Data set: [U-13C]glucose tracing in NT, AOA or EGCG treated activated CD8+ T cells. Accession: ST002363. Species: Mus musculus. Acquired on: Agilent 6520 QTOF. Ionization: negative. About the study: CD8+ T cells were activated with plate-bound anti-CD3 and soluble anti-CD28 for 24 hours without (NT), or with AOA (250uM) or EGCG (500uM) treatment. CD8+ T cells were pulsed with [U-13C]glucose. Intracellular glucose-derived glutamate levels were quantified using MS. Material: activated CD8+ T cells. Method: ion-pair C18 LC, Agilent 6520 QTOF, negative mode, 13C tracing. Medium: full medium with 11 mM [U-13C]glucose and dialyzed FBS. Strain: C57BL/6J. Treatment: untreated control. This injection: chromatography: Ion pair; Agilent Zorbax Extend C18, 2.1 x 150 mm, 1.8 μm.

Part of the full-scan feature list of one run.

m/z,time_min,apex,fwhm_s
182.992,5.02,1.2e3,5
529.261,5.03,1.2e3,1
195.032,5.07,1.8e3,2
138.971,5.08,4.0e3,3
528.256,5.08,3.0e3,2
116.928,5.08,1.6e3,29
140.986,5.09,1.3e3,14
96.968,5.09,1.5e3,31
226.987,5.09,1.3e3,3
245.086,5.09,1.7e3,3
249.079,5.10,1.8e3,8
982.992,5.10,1.3e3,8
241.072,5.11,1.8e3,7
255.089,5.11,1.2e3,2
151.025,5.11,3.9e3,4
226.985,5.11,1.5e3,6
290.076,5.11,1.7e3,2
195.030,5.13,2.2e3,5
276.125,5.13,1.2e3,6
497.166,5.17,1.2e3,11
137.034,5.18,1.5e3,2
146.082,5.19,4.3e3,2
286.095,5.19,2.1e3,1
198.071,5.20,3.3e3,3
203.081,5.21,2.2e3,2
153.868,5.22,2.5e3,7
261.072,5.22,2.1e3,4
215.067,5.22,1.8e3,4
232.065,5.22,1.2e3,3
263.079,5.22,2.9e3,3
155.865,5.22,1.7e3,6
126.055,5.22,1.5e3,5
164.071,5.23,3.9e3,2
134.892,5.23,2.2e3,2
163.023,5.23,1.5e3,7
332.139,5.23,1.3e3,2
134.865,5.24,1.9e3,19
139.985,5.26,3.1e3,5
957.975,5.26,3.1e3,20
227.013,5.28,2.0e3,1
225.019,5.29,2.1e3,2
650.332,5.29,1.3e3,3
648.316,5.31,1.5e3,2
164.071,5.32,1.9e3,2
196.036,5.34,2.1e3,3
195.033,5.35,4.2e3,7
164.836,5.35,3.9e3,9
196.038,5.36,2.3e3,2
194.031,5.36,2.2e3,7
130.088,5.36,1.2e3,2
225.019,5.37,1.8e3,4
599.322,5.39,4.0e3,2
602.333,5.39,4.5e3,3
619.292,5.39,3.6e3,2
134.046,5.39,2.2e3,4
460.177,5.39,3.9e3,2
462.184,5.39,3.1e3,2
196.036,5.39,1.8e3,4
600.321,5.40,3.5e3,3
134.893,5.40,2.5e3,13
308.069,5.40,1.8e3,3
255.822,5.41,1.3e3,3
132.868,5.41,1.7e3,9
257.819,5.41,1.3e3,3
272.091,5.42,1.8e3,3
208.935,5.42,1.3e3,2
176.837,5.42,1.7e3,10
215.034,5.43,1.3e3,2
174.840,5.43,3.7e3,10
198.808,5.43,1.2e3,14
172.842,5.44,3.9e3,10
193.815,5.44,2.2e3,15
574.305,5.44,1.5e3,2
186.918,5.50,2.6e3,10
1043.058,5.52,1.6e3,3
816.262,5.52,2.3e3,4
636.422,5.52,4.1e3,5
552.501,5.52,4.1e3,5
338.691,5.52,4.0e3,5
967.123,5.52,1.8e3,4
821.259,5.52,1.6e3,4
741.329,5.52,1.3e3,4
1113.993,5.52,1.2e3,4
1299.825,5.53,2.8e3,4
860.222,5.53,2.3e3,5
1151.959,5.53,2.1e3,4
783.289,5.53,2.1e3,4
1233.884,5.53,1.7e3,4
638.435,5.53,1.7e3,5
1221.894,5.53,1.6e3,4
788.301,5.53,1.6e3,5
742.330,5.53,1.6e3,4
815.263,5.53,1.5e3,4
188.827,5.53,1.5e3,6
1379.752,5.53,1.4e3,3
822.264,5.53,1.4e3,3
414.641,5.53,1.2e3,3
1225.892,5.53,4.4e3,4
1301.821,5.53,3.6e3,4
412.624,5.53,3.5e3,5
